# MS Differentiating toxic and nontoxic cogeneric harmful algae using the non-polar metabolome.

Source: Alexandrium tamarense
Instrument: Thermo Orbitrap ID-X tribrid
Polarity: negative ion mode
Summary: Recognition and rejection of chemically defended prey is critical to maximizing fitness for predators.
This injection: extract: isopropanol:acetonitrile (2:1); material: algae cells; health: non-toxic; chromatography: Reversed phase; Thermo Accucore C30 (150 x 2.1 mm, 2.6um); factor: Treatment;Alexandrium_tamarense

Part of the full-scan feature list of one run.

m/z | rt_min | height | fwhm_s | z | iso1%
174.828 | 2.17 | 9.1e4 | 4 | - | -
789.443 | 2.17 | 9.0e4 | 6 | - | -
799.428 | 2.17 | 8.2e4 | 3 | - | -
172.830 | 2.18 | 3.1e5 | 4 | - | -
1297.525 | 2.18 | 1.9e5 | 3 | 1 | 112
564.344 | 2.18 | 1.9e5 | 2 | - | -
765.410 | 2.18 | 1.6e5 | 4 | - | -
200.859 | 2.18 | 1.1e5 | 7 | - | -
558.192 | 2.18 | 9.5e4 | 4 | - | -
271.228 | 2.19 | 3.3e5 | 3 | - | -
966.541 | 2.19 | 2.0e5 | 7 | 1 | 84
1283.546 | 2.19 | 1.7e5 | 3 | 1 | 61
755.424 | 2.19 | 1.6e5 | 2 | 1 | 46
655.370 | 2.19 | 1.4e5 | 3 | - | -
746.449 | 2.19 | 9.4e4 | 3 | - | -
972.555 | 2.19 | 8.4e4 | 6 | - | -
527.301 | 2.19 | 8.3e4 | 3 | - | -
959.502 | 2.19 | 8.3e4 | 6 | - | -
413.339 | 2.19 | 8.3e4 | 4 | - | -
740.434 | 2.20 | 2.7e5 | 7 | - | -
439.274 | 2.20 | 2.6e5 | 4 | 1 | 29
893.494 | 2.20 | 2.5e5 | 8 | - | -
701.427 | 2.20 | 1.6e5 | 4 | - | -
795.274 | 2.20 | 1.5e5 | 5 | 1 | 47
786.516 | 2.20 | 1.3e5 | 3 | - | -
345.104 | 2.20 | 1.2e5 | 24 | - | -
1075.510 | 2.20 | 1.2e5 | 8 | 1 | 63
1059.516 | 2.20 | 1.1e5 | 11 | - | -
978.653 | 2.20 | 1.0e5 | 3 | - | -
1726.068 | 2.20 | 9.8e4 | 3 | 1 | 108
369.207 | 2.21 | 4.7e5 | 3 | - | -
961.517 | 2.21 | 4.3e5 | 5 | 1 | 52
881.448 | 2.21 | 3.1e5 | 4 | 1 | 45
562.323 | 2.21 | 1.6e5 | 3 | - | -
459.312 | 2.21 | 1.5e5 | 3 | - | -
702.430 | 2.21 | 1.2e5 | 3 | - | -
655.421 | 2.21 | 1.2e5 | 3 | - | -
725.459 | 2.21 | 1.0e5 | 3 | - | -
674.412 | 2.21 | 1.0e5 | 3 | - | -
997.494 | 2.21 | 9.0e4 | 5 | - | -
489.278 | 2.22 | 5.1e5 | 4 | 1 | 28
881.494 | 2.22 | 2.6e5 | 4 | 1 | 44
301.217 | 2.22 | 1.9e5 | 3 | - | -
755.425 | 2.22 | 1.9e5 | 2 | 1 | 40
738.419 | 2.22 | 1.8e5 | 6 | - | -
749.415 | 2.22 | 1.7e5 | 4 | - | -
483.300 | 2.22 | 1.5e5 | 4 | - | -
866.510 | 2.22 | 1.4e5 | 11 | - | -
616.361 | 2.22 | 1.1e5 | 3 | - | -
864.548 | 2.22 | 1.1e5 | 14 | - | -
848.553 | 2.22 | 1.1e5 | 3 | - | -
521.361 | 2.22 | 1.1e5 | 3 | - | -
945.521 | 2.22 | 9.0e4 | 8 | 1 | 70
531.011 | 2.22 | 8.4e4 | 9 | - | -
441.301 | 2.22 | 8.4e4 | 3 | - | -
855.478 | 2.23 | 2.3e5 | 3 | 1 | 51
563.343 | 2.23 | 1.4e5 | 3 | - | -
754.415 | 2.23 | 1.3e5 | 3 | - | -
594.349 | 2.23 | 9.6e4 | 3 | - | -
1756.115 | 2.23 | 9.1e4 | 4 | 1 | 124
958.590 | 2.23 | 8.9e4 | 6 | - | -
619.020 | 2.23 | 8.2e4 | 12 | - | -
365.236 | 2.23 | 3.1e5 | 3 | - | -
853.478 | 2.23 | 2.0e5 | 4 | 1 | 46
806.483 | 2.23 | 1.1e5 | 2 | - | -
383.259 | 2.23 | 1.0e5 | 3 | - | -
520.387 | 2.23 | 9.4e4 | 3 | - | -
727.226 | 2.24 | 5.2e5 | 3 | 1 | 48
747.289 | 2.24 | 5.1e5 | 3 | 1 | 53
737.415 | 2.24 | 4.1e5 | 7 | - | -
926.601 | 2.24 | 3.6e5 | 4 | 1 | 60
718.438 | 2.24 | 2.1e5 | 4 | 1 | 31
748.431 | 2.24 | 1.5e5 | 3 | - | -
930.489 | 2.24 | 1.4e5 | 3 | - | -
552.332 | 2.24 | 1.4e5 | 5 | - | -
907.510 | 2.24 | 1.3e5 | 11 | - | -
423.007 | 2.24 | 1.3e5 | 21 | - | -
378.143 | 2.24 | 1.2e5 | 2 | - | -
437.023 | 2.24 | 1.1e5 | 13 | - | -
753.362 | 2.24 | 1.0e5 | 2 | - | -
659.395 | 2.24 | 9.5e4 | 6 | - | -
398.291 | 2.24 | 9.1e4 | 2 | - | -
381.019 | 2.24 | 8.4e4 | 12 | - | -
829.465 | 2.25 | 4.1e5 | 3 | - | -
974.585 | 2.25 | 3.7e5 | 3 | 1 | 62
912.549 | 2.25 | 2.4e5 | 4 | 1 | 64
957.431 | 2.25 | 2.3e5 | 4 | 1 | 50
277.218 | 2.25 | 2.3e5 | 4 | - | -
239.060 | 2.25 | 2.0e5 | 4 | - | -
724.464 | 2.25 | 1.9e5 | 3 | - | -
834.429 | 2.25 | 1.7e5 | 3 | - | -
942.439 | 2.25 | 1.6e5 | 8 | - | -
727.350 | 2.25 | 1.6e5 | 3 | - | -
467.375 | 2.25 | 1.3e5 | 6 | - | -
658.372 | 2.25 | 1.2e5 | 3 | - | -
899.461 | 2.25 | 1.1e5 | 4 | - | -
935.364 | 2.25 | 1.1e5 | 2 | 1 | 72
577.308 | 2.25 | 9.0e4 | 2 | - | -
815.415 | 2.25 | 9.0e4 | 4 | - | -
875.520 | 2.26 | 5.3e5 | 7 | 1 | 48
782.470 | 2.26 | 4.4e5 | 3 | 1 | 44
1025.489 | 2.26 | 3.7e5 | 9 | - | -
800.532 | 2.26 | 1.8e5 | 3 | - | -
581.140 | 2.26 | 1.8e5 | 4 | - | -
797.449 | 2.26 | 1.7e5 | 5 | 1 | 57
911.442 | 2.26 | 1.7e5 | 4 | 1 | 51
713.210 | 2.26 | 1.5e5 | 3 | - | -
939.421 | 2.26 | 1.4e5 | 3 | 1 | 64
707.140 | 2.26 | 1.2e5 | 6 | 1 | 42
901.478 | 2.26 | 1.2e5 | 6 | - | -
982.552 | 2.26 | 1.1e5 | 3 | - | -
337.029 | 2.26 | 1.1e5 | 9 | - | -
1033.538 | 2.26 | 9.7e4 | 13 | - | -
641.406 | 2.26 | 9.7e4 | 3 | - | -
906.559 | 2.26 | 8.5e4 | 7 | - | -
250.995 | 2.26 | 8.4e4 | 15 | - | -
759.542 | 2.27 | 1.8e5 | 3 | 1 | 43
1027.486 | 2.27 | 1.0e5 | 7 | - | -
227.129 | 2.27 | 8.9e4 | 3 | - | -
814.533 | 2.27 | 8.6e4 | 3 | - | -
723.417 | 2.28 | 2.5e5 | 3 | 1 | 32
430.318 | 2.28 | 2.2e5 | 3 | - | -
895.447 | 2.28 | 2.0e5 | 4 | 1 | 52
827.543 | 2.28 | 1.9e5 | 3 | 1 | 52
667.409 | 2.28 | 1.6e5 | 4 | - | -
913.457 | 2.28 | 1.5e5 | 6 | - | -
1335.828 | 2.28 | 1.1e5 | 3 | - | -
433.012 | 2.28 | 1.0e5 | 12 | - | -
357.264 | 2.28 | 9.3e4 | 4 | - | -
726.480 | 2.28 | 9.2e4 | 3 | - | -
449.007 | 2.28 | 8.8e4 | 18 | - | -
544.296 | 2.28 | 8.8e4 | 3 | - | -
156.066 | 2.29 | 9.3e4 | 32 | - | -
959.447 | 2.30 | 2.1e5 | 5 | 1 | 52
873.500 | 2.30 | 1.3e5 | 8 | - | -
976.564 | 2.30 | 1.1e5 | 9 | - | -
814.497 | 2.30 | 1.0e5 | 2 | - | -
990.552 | 2.30 | 8.8e4 | 3 | - | -
385.010 | 2.30 | 8.3e4 | 11 | - | -
271.228 | 2.31 | 3.6e5 | 6 | 1 | 27
729.491 | 2.31 | 3.5e5 | 3 | 1 | 53
835.488 | 2.31 | 3.4e5 | 4 | 1 | 57
379.234 | 2.31 | 3.2e5 | 3 | - | -
817.430 | 2.31 | 3.1e5 | 7 | 1 | 64
897.444 | 2.31 | 2.9e5 | 5 | 1 | 38
819.446 | 2.31 | 2.9e5 | 5 | - | -
835.441 | 2.31 | 2.8e5 | 5 | 1 | 50
231.932 | 2.31 | 2.6e5 | 3 | - | -
941.436 | 2.31 | 2.2e5 | 7 | - | -
761.461 | 2.31 | 2.1e5 | 4 | - | -
409.263 | 2.31 | 1.9e5 | 4 | - | -
1026.492 | 2.31 | 1.9e5 | 8 | - | -
885.501 | 2.31 | 1.8e5 | 4 | - | -
439.284 | 2.31 | 1.7e5 | 4 | - | -
755.382 | 2.31 | 1.7e5 | 7 | 2 | 82
471.333 | 2.31 | 1.7e5 | 4 | - | -
308.998 | 2.31 | 1.6e5 | 8 | - | -
667.911 | 2.31 | 1.5e5 | 3 | - | -
411.210 | 2.31 | 1.5e5 | 4 | - | -
931.471 | 2.31 | 1.3e5 | 6 | - | -
561.273 | 2.31 | 1.3e5 | 3 | - | -
469.030 | 2.31 | 1.3e5 | 9 | - | -
641.153 | 2.31 | 1.2e5 | 2 | - | -
419.032 | 2.31 | 1.1e5 | 11 | - | -
333.229 | 2.31 | 1.1e5 | 3 | - | -
868.945 | 2.31 | 1.1e5 | 4 | - | -
401.005 | 2.31 | 1.1e5 | 8 | - | -
356.998 | 2.31 | 1.0e5 | 5 | - | -
909.578 | 2.31 | 1.0e5 | 13 | - | -
914.461 | 2.31 | 9.8e4 | 7 | - | -
383.014 | 2.31 | 9.6e4 | 11 | - | -
283.001 | 2.31 | 9.5e4 | 13 | - | -
964.579 | 2.31 | 9.1e4 | 6 | 1 | 76
699.411 | 2.31 | 9.1e4 | 4 | - | -
715.350 | 2.31 | 8.8e4 | 3 | - | -
767.405 | 2.31 | 8.7e4 | 4 | - | -
435.007 | 2.31 | 8.2e4 | 23 | - | -
655.473 | 2.32 | 5.1e5 | 3 | 1 | 45
449.312 | 2.32 | 3.7e5 | 3 | 1 | 21
807.451 | 2.32 | 3.7e5 | 4 | 1 | 48
649.362 | 2.32 | 2.9e5 | 3 | - | -
943.452 | 2.32 | 2.0e5 | 6 | 1 | 73
799.464 | 2.32 | 1.9e5 | 4 | 1 | 63
425.164 | 2.32 | 1.4e5 | 3 | - | -
355.019 | 2.32 | 1.4e5 | 10 | - | -
781.453 | 2.32 | 1.3e5 | 7 | - | -
1088.957 | 2.32 | 1.2e5 | 4 | - | -
437.258 | 2.32 | 1.1e5 | 2 | - | -
716.423 | 2.32 | 1.1e5 | 4 | - | -
358.994 | 2.32 | 1.1e5 | 20 | - | -
749.428 | 2.32 | 1.1e5 | 13 | - | -
466.354 | 2.32 | 1.0e5 | 4 | - | -
927.494 | 2.32 | 9.8e4 | 3 | - | -
738.396 | 2.32 | 9.2e4 | 2 | - | -
865.420 | 2.32 | 9.2e4 | 6 | - | -
834.537 | 2.32 | 8.8e4 | 4 | - | -
465.336 | 2.32 | 8.6e4 | 3 | - | -
428.158 | 2.33 | 2.2e5 | 3 | 1 | 30
643.421 | 2.33 | 1.8e5 | 3 | - | -
751.443 | 2.33 | 1.8e5 | 8 | 1 | 50
437.268 | 2.33 | 1.7e5 | 7 | - | -
882.538 | 2.33 | 1.5e5 | 4 | - | -
630.383 | 2.33 | 1.3e5 | 3 | - | -
453.290 | 2.33 | 1.2e5 | 2 | - | -
502.376 | 2.33 | 1.2e5 | 3 | - | -
779.438 | 2.33 | 1.2e5 | 7 | - | -
524.360 | 2.33 | 1.2e5 | 11 | - | -
563.289 | 2.33 | 1.2e5 | 3 | - | -
757.436 | 2.33 | 1.1e5 | 7 | - | -
472.157 | 2.33 | 8.2e4 | 3 | - | -
899.460 | 2.34 | 4.0e5 | 7 | 1 | 51
861.420 | 2.34 | 2.8e5 | 8 | - | -
783.457 | 2.34 | 2.6e5 | 3 | - | -
889.499 | 2.34 | 2.4e5 | 8 | 1 | 44
512.360 | 2.34 | 2.2e5 | 6 | 1 | 38
747.289 | 2.34 | 2.2e5 | 3 | 1 | 46
707.420 | 2.34 | 2.2e5 | 3 | 1 | 57
718.475 | 2.34 | 1.8e5 | 4 | - | -
626.336 | 2.34 | 1.7e5 | 4 | - | -
820.450 | 2.34 | 1.7e5 | 7 | 1 | 51
381.337 | 2.34 | 1.6e5 | 4 | - | -
341.004 | 2.34 | 1.5e5 | 23 | - | -
373.010 | 2.34 | 1.4e5 | 8 | - | -
941.542 | 2.34 | 1.4e5 | 6 | - | -
787.477 | 2.34 | 1.4e5 | 3 | - | -
946.569 | 2.34 | 1.2e5 | 3 | - | -
989.548 | 2.34 | 1.1e5 | 6 | - | -
814.392 | 2.34 | 1.0e5 | 3 | - | -
685.215 | 2.34 | 9.7e4 | 2 | - | -
220.984 | 2.34 | 8.7e4 | 7 | - | -
941.568 | 2.34 | 8.7e4 | 8 | - | -
332.998 | 2.34 | 8.7e4 | 12 | - | -
744.440 | 2.34 | 8.6e4 | 4 | - | -
579.027 | 2.34 | 8.6e4 | 6 | - | -
553.449 | 2.34 | 8.5e4 | 6 | - | -
439.380 | 2.34 | 2.1e5 | 10 | - | -
411.359 | 2.34 | 2.0e5 | 3 | - | -
567.088 | 2.34 | 1.7e5 | 3 | - | -
291.008 | 2.34 | 1.6e5 | 12 | - | -
980.572 | 2.34 | 1.6e5 | 7 | - | -
502.331 | 2.34 | 1.6e5 | 3 | - | -
866.482 | 2.34 | 1.4e5 | 8 | - | -
419.302 | 2.34 | 1.2e5 | 2 | - | -
715.404 | 2.34 | 1.0e5 | 4 | 2 | 77
961.532 | 2.34 | 1.0e5 | 2 | - | -
479.090 | 2.34 | 1.0e5 | 7 | - | -
1094.932 | 2.34 | 9.0e4 | 7 | - | -
369.035 | 2.34 | 8.8e4 | 9 | - | -
890.564 | 2.35 | 2.9e5 | 13 | 1 | 69
991.577 | 2.35 | 9.5e4 | 2 | - | -
351.008 | 2.35 | 9.0e4 | 25 | - | -
926.598 | 2.36 | 1.8e5 | 4 | - | -
779.414 | 2.36 | 1.4e5 | 5 | - | -
797.353 | 2.36 | 1.1e5 | 3 | - | -
849.556 | 2.36 | 9.1e4 | 7 | - | -
854.564 | 2.36 | 8.6e4 | 2 | - | -
902.482 | 2.36 | 8.5e4 | 6 | - | -
438.267 | 2.37 | 3.2e5 | 3 | - | -
916.561 | 2.37 | 3.0e5 | 3 | 1 | 34
764.496 | 2.37 | 1.7e5 | 3 | 1 | 38
979.568 | 2.37 | 1.7e5 | 7 | - | -
894.595 | 2.37 | 1.3e5 | 11 | - | -
497.349 | 2.37 | 9.3e4 | 6 | - | -
916.581 | 2.37 | 8.4e4 | 4 | - | -
411.348 | 2.37 | 8.3e4 | 6 | - | -
349.241 | 2.38 | 3.2e5 | 3 | - | -
377.268 | 2.38 | 3.1e5 | 3 | - | -
733.358 | 2.38 | 2.9e5 | 3 | 1 | 50
783.490 | 2.38 | 2.1e5 | 3 | - | -
159.979 | 2.38 | 2.0e5 | 7 | - | -
845.510 | 2.38 | 1.9e5 | 3 | 1 | 47
862.424 | 2.38 | 1.7e5 | 7 | 1 | 72
623.178 | 2.38 | 1.3e5 | 4 | - | -
851.462 | 2.38 | 1.3e5 | 4 | - | -
473.294 | 2.38 | 1.3e5 | 4 | - | -
700.446 | 2.38 | 1.1e5 | 4 | - | -
495.406 | 2.38 | 9.9e4 | 4 | - | -
859.452 | 2.39 | 5.4e5 | 3 | 1 | 40
869.473 | 2.39 | 3.3e5 | 4 | 1 | 53
156.981 | 2.39 | 3.0e5 | 6 | - | -
451.380 | 2.39 | 2.8e5 | 4 | - | -
831.457 | 2.39 | 2.6e5 | 5 | 1 | 65
431.332 | 2.39 | 2.6e5 | 3 | - | -
421.275 | 2.39 | 2.5e5 | 3 | - | -
687.393 | 2.39 | 2.4e5 | 2 | 1 | 53
905.530 | 2.39 | 2.3e5 | 6 | 1 | 65
453.395 | 2.39 | 2.1e5 | 5 | - | -
968.611 | 2.39 | 2.0e5 | 3 | 1 | 68
443.302 | 2.39 | 2.0e5 | 4 | - | -
849.501 | 2.39 | 1.7e5 | 7 | - | -
481.300 | 2.39 | 1.7e5 | 3 | - | -
353.142 | 2.39 | 1.5e5 | 4 | - | -
422.278 | 2.39 | 1.3e5 | 3 | - | -
851.564 | 2.39 | 1.2e5 | 7 | - | -
553.389 | 2.39 | 1.2e5 | 4 | - | -
714.443 | 2.39 | 1.1e5 | 6 | - | -
791.462 | 2.39 | 1.0e5 | 6 | - | -
1011.587 | 2.39 | 9.6e4 | 4 | - | -
655.443 | 2.39 | 9.4e4 | 9 | - | -
969.504 | 2.40 | 4.2e5 | 4 | 1 | 68
457.333 | 2.40 | 3.9e5 | 3 | - | -
297.244 | 2.40 | 3.8e5 | 3 | - | -
869.575 | 2.40 | 3.5e5 | 4 | 1 | 54
430.195 | 2.40 | 3.5e5 | 4 | - | -
427.201 | 2.40 | 2.7e5 | 4 | - | -
785.426 | 2.40 | 2.6e5 | 4 | - | -
997.810 | 2.40 | 2.2e5 | 3 | 1 | 69
847.488 | 2.40 | 2.2e5 | 4 | 1 | 51
781.428 | 2.40 | 2.2e5 | 4 | 1 | 54
299.259 | 2.40 | 2.1e5 | 4 | - | -
951.493 | 2.40 | 2.1e5 | 3 | 1 | 72
788.430 | 2.40 | 2.0e5 | 3 | - | -
585.364 | 2.40 | 1.9e5 | 3 | - | -
313.275 | 2.40 | 1.9e5 | 3 | - | -
413.247 | 2.40 | 1.8e5 | 3 | - | -
743.438 | 2.40 | 1.7e5 | 8 | - | -
455.302 | 2.40 | 1.7e5 | 4 | - | -
255.233 | 2.40 | 1.5e5 | 4 | - | -
781.478 | 2.40 | 1.4e5 | 4 | - | -
777.446 | 2.40 | 1.3e5 | 2 | - | -
1053.520 | 2.40 | 1.2e5 | 9 | 1 | 62
669.437 | 2.40 | 1.2e5 | 3 | - | -
598.328 | 2.40 | 1.1e5 | 2 | - | -
444.333 | 2.40 | 1.1e5 | 3 | - | -
615.375 | 2.40 | 1.1e5 | 2 | - | -
428.270 | 2.40 | 1.0e5 | 8 | - | -
875.483 | 2.40 | 1.0e5 | 8 | - | -
868.502 | 2.40 | 9.7e4 | 4 | - | -
716.478 | 2.40 | 8.8e4 | 2 | - | -
759.451 | 2.40 | 8.4e4 | 4 | - | -
784.427 | 2.41 | 3.1e5 | 4 | - | -
856.580 | 2.41 | 2.9e5 | 4 | 1 | 58
285.244 | 2.41 | 2.9e5 | 3 | - | -
380.280 | 2.41 | 2.5e5 | 3 | - | -
605.372 | 2.41 | 2.3e5 | 3 | - | -
329.248 | 2.41 | 2.1e5 | 2 | - | -
833.506 | 2.41 | 1.9e5 | 7 | - | -
779.462 | 2.41 | 1.6e5 | 4 | 1 | 61
455.411 | 2.41 | 1.3e5 | 3 | - | -
932.566 | 2.41 | 1.0e5 | 2 | 1 | 91
861.501 | 2.41 | 9.2e4 | 4 | - | -
771.469 | 2.41 | 9.2e4 | 11 | - | -
730.466 | 2.41 | 9.1e4 | 3 | - | -
984.561 | 2.41 | 8.2e4 | 6 | - | -
863.436 | 2.42 | 3.3e5 | 8 | 1 | 73
473.307 | 2.42 | 3.1e5 | 4 | 1 | 38
595.361 | 2.42 | 2.7e5 | 2 | - | -
786.428 | 2.42 | 2.6e5 | 4 | - | -
735.520 | 2.42 | 2.5e5 | 4 | - | -
908.575 | 2.42 | 1.9e5 | 14 | - | -
325.184 | 2.42 | 1.7e5 | 4 | - | -
912.531 | 2.42 | 1.6e5 | 3 | 1 | 63
870.559 | 2.42 | 1.5e5 | 3 | - | -
826.533 | 2.42 | 1.4e5 | 8 | - | -
481.333 | 2.42 | 1.4e5 | 3 | - | -
748.479 | 2.42 | 1.4e5 | 4 | - | -
701.427 | 2.42 | 1.3e5 | 4 | - | -
898.464 | 2.42 | 1.2e5 | 3 | - | -
665.355 | 2.42 | 1.2e5 | 4 | - | -
499.365 | 2.42 | 1.2e5 | 3 | - | -
698.467 | 2.42 | 1.1e5 | 3 | - | -
599.380 | 2.42 | 1.0e5 | 5 | - | -
869.507 | 2.42 | 9.7e4 | 4 | - | -
831.503 | 2.42 | 9.6e4 | 4 | - | -
840.548 | 2.42 | 9.5e4 | 5 | - | -
876.524 | 2.42 | 8.8e4 | 2 | - | -
787.427 | 2.43 | 4.6e5 | 4 | - | -
834.514 | 2.43 | 4.6e5 | 2 | 1 | 65
552.392 | 2.43 | 4.4e5 | 3 | 1 | 44
874.517 | 2.43 | 4.3e5 | 3 | - | -
692.552 | 2.43 | 3.4e5 | 3 | - | -
714.462 | 2.43 | 3.4e5 | 3 | 1 | 53
759.472 | 2.43 | 3.4e5 | 4 | 1 | 48
777.483 | 2.43 | 3.1e5 | 4 | 1 | 32
685.435 | 2.43 | 3.0e5 | 3 | - | -
892.580 | 2.43 | 2.9e5 | 17 | 1 | 56
173.435 | 2.43 | 2.8e5 | 7 | - | -
293.176 | 2.43 | 2.6e5 | 6 | 1 | 33
590.369 | 2.43 | 2.5e5 | 2 | - | -
380.158 | 2.43 | 2.0e5 | 3 | - | -
775.467 | 2.43 | 2.0e5 | 6 | 1 | 59
742.430 | 2.43 | 2.0e5 | 2 | - | -
1010.583 | 2.43 | 2.0e5 | 4 | - | -
753.458 | 2.43 | 1.9e5 | 11 | 1 | 53
867.559 | 2.43 | 1.9e5 | 6 | - | -
883.554 | 2.43 | 1.9e5 | 3 | - | -
325.275 | 2.43 | 1.8e5 | 4 | - | -
992.611 | 2.43 | 1.8e5 | 5 | 1 | 46
279.233 | 2.43 | 1.8e5 | 3 | - | -
929.560 | 2.43 | 1.7e5 | 5 | - | -
509.422 | 2.43 | 1.6e5 | 8 | - | -
1008.606 | 2.43 | 1.6e5 | 8 | 1 | 50
431.194 | 2.43 | 1.4e5 | 4 | - | -
623.506 | 2.43 | 1.4e5 | 3 | - | -
821.485 | 2.43 | 1.4e5 | 13 | - | -
967.567 | 2.43 | 1.1e5 | 8 | 1 | 55
645.437 | 2.43 | 1.0e5 | 3 | - | -
721.453 | 2.43 | 1.0e5 | 8 | - | -
882.575 | 2.43 | 9.0e4 | 5 | - | -
782.542 | 2.43 | 8.9e4 | 2 | - | -
